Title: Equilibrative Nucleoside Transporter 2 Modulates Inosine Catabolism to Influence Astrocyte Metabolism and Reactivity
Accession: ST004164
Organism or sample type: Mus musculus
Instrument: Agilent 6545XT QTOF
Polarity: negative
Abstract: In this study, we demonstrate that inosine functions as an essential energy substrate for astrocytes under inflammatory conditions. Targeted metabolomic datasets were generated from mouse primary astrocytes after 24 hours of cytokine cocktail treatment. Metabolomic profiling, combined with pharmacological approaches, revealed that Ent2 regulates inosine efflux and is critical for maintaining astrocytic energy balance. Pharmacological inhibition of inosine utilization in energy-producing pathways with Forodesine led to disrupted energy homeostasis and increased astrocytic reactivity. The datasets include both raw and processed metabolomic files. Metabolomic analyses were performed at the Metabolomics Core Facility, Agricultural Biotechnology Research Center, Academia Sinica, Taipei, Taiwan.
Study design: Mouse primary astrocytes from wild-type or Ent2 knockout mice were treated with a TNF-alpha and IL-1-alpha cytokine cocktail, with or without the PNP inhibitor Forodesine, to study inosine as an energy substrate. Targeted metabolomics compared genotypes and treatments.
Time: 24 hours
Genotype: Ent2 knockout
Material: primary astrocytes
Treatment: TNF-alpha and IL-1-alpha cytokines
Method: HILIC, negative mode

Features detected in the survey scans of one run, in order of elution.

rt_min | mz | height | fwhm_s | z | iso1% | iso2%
11.41 | 475.0 | 3.1e2 | 9 | - | - | -
11.41 | 391.1 | 2.8e2 | 6 | - | - | -
11.42 | 338.9 | 3.3e2 | 12 | - | - | -
11.44 | 545.1 | 3.5e2 | 27 | - | - | -
11.44 | 361.1 | 2.9e2 | 5 | - | - | -
11.46 | 454.1 | 3.5e2 | 6 | - | - | -
11.46 | 207.0 | 2.3e2 | 3 | - | - | -
11.46 | 495.1 | 3.6e2 | 2 | - | - | -
11.46 | 550.8 | 2.7e2 | 7 | - | - | -
11.48 | 478.4 | 3.5e2 | 19 | - | - | -
11.48 | 474.8 | 2.5e2 | 6 | - | - | -
11.50 | 460.1 | 3.5e2 | 14 | - | - | -
11.51 | 471.7 | 2.9e2 | 3 | - | - | -
11.51 | 448.1 | 2.8e2 | 5 | - | - | -
11.52 | 411.1 | 3.1e2 | 6 | - | - | -
11.55 | 423.1 | 3.4e2 | 18 | - | - | -
11.56 | 397.0 | 3.5e2 | 5 | - | - | -
11.56 | 329.1 | 3.2e2 | 14 | - | - | -
11.56 | 495.1 | 2.9e2 | 6 | - | - | -
11.56 | 396.4 | 3.7e2 | 7 | - | - | -
11.56 | 445.0 | 3.6e2 | 7 | - | - | -
11.56 | 361.1 | 3.1e2 | 6 | - | - | -
11.57 | 550.8 | 3.1e2 | 6 | - | - | -
11.60 | 425.6 | 3.3e2 | 7 | - | - | -
11.60 | 434.1 | 2.8e2 | 6 | - | - | -
11.61 | 474.7 | 2.7e2 | 2 | - | - | -
11.63 | 395.1 | 3.1e2 | 11 | - | - | -
11.64 | 282.7 | 3.4e2 | 4 | - | - | -
11.65 | 622.8 | 3.3e2 | 6 | - | - | -
11.65 | 460.5 | 3.2e2 | 6 | - | - | -
11.66 | 441.0 | 2.5e2 | 3 | - | - | -
11.66 | 391.1 | 2.3e2 | 6 | - | - | -
11.67 | 616.6 | 2.6e2 | 4 | - | - | -
11.69 | 445.0 | 3.7e2 | 13 | - | - | -
11.69 | 426.6 | 3.6e2 | 33 | - | - | -
11.70 | 512.7 | 3.7e2 | 12 | - | - | -
11.71 | 471.1 | 3.6e2 | 4 | - | - | -
11.71 | 396.1 | 3.5e2 | 4 | - | - | -
11.71 | 80.9 | 3.6e2 | 4 | - | - | -
11.72 | 251.0 | 3.6e2 | 8 | - | - | -
11.75 | 282.7 | 3.1e2 | 3 | - | - | -
11.75 | 391.1 | 2.7e2 | 2 | - | - | -
11.76 | 352.4 | 3.2e2 | 10 | - | - | -
11.78 | 460.1 | 3.4e2 | 7 | - | - | -
11.78 | 434.1 | 3.1e2 | 18 | - | - | -
11.78 | 179.0 | 3.0e2 | 16 | - | - | -
11.80 | 475.1 | 3.4e2 | 7 | - | - | -
11.80 | 382.1 | 3.1e2 | 6 | - | - | -
11.81 | 347.1 | 3.6e2 | 19 | - | - | -
11.81 | 445.1 | 3.4e2 | 6 | - | - | -
11.82 | 304.0 | 3.0e2 | 7 | - | - | -
11.83 | 617.5 | 3.4e2 | 13 | - | - | -
11.83 | 490.1 | 3.4e2 | 16 | - | - | -
11.85 | 163.1 | 2.6e2 | 5 | - | - | -
11.86 | 62.0 | 3.4e2 | 5 | - | - | -
11.86 | 550.8 | 2.7e2 | 4 | - | - | -
11.88 | 623.4 | 2.8e2 | 8 | - | - | -
11.91 | 451.8 | 3.5e2 | 15 | - | - | -
11.93 | 544.1 | 3.3e2 | 3 | - | - | -
11.93 | 62.0 | 3.2e2 | 6 | - | - | -
11.95 | 484.4 | 3.0e2 | 3 | - | - | -
11.95 | 255.2 | 3.1e2 | 4 | - | - | -
11.97 | 478.4 | 3.5e2 | 18 | - | - | -
12.02 | 484.4 | 3.3e2 | 10 | - | - | -
12.04 | 80.9 | 3.4e2 | 26 | - | - | -
12.05 | 347.1 | 3.1e2 | 4 | - | - | -
12.05 | 456.2 | 3.2e2 | 3 | - | - | -
12.06 | 489.1 | 3.2e2 | 6 | - | - | -
12.10 | 281.6 | 3.2e2 | 9 | - | - | -
12.12 | 490.1 | 3.2e2 | 4 | - | - | -
12.13 | 467.3 | 3.1e2 | 24 | - | - | -
12.13 | 483.1 | 2.9e2 | 2 | - | - | -
12.14 | 165.0 | 3.0e2 | 2 | - | - | -
12.16 | 78.9 | 3.2e2 | 5 | - | - | -
12.20 | 451.6 | 3.5e2 | 10 | - | - | -
12.20 | 463.4 | 2.8e2 | 4 | - | - | -
12.26 | 78.9 | 3.0e2 | 13 | - | - | -
12.28 | 471.5 | 2.4e2 | 4 | - | - | -
12.33 | 463.4 | 3.2e2 | 3 | - | - | -
12.33 | 372.1 | 3.1e2 | 5 | - | - | -
12.35 | 484.4 | 3.6e2 | 3 | - | - | -
12.38 | 544.4 | 3.1e2 | 6 | - | - | -
12.38 | 78.0 | 3.0e2 | 5 | - | - | -
12.40 | 617.1 | 3.4e2 | 12 | - | - | -
12.53 | 265.1 | 3.2e2 | 11 | - | - | -
12.60 | 469.1 | 3.3e2 | 6 | - | - | -
12.62 | 463.1 | 3.2e2 | 7 | - | - | -
12.62 | 467.2 | 2.9e2 | 11 | - | - | -
12.68 | 78.0 | 2.8e2 | 3 | - | - | -
12.71 | 617.1 | 3.3e2 | 5 | - | - | -
12.81 | 467.0 | 2.6e2 | 5 | - | - | -
12.83 | 469.1 | 3.1e2 | 4 | - | - | -
12.90 | 477.4 | 3.2e2 | 3 | - | - | -
12.92 | 69.0 | 3.0e2 | 3 | - | - | -
12.98 | 99.0 | 3.6e2 | 26 | - | - | -
13.19 | 283.3 | 3.4e2 | 25 | - | - | -
13.36 | 80.9 | 3.5e2 | 9 | - | - | -
13.37 | 78.9 | 3.6e2 | 19 | - | - | -
13.38 | 477.7 | 3.2e2 | 5 | - | - | -
13.48 | 136.9 | 3.6e2 | 4 | - | - | -
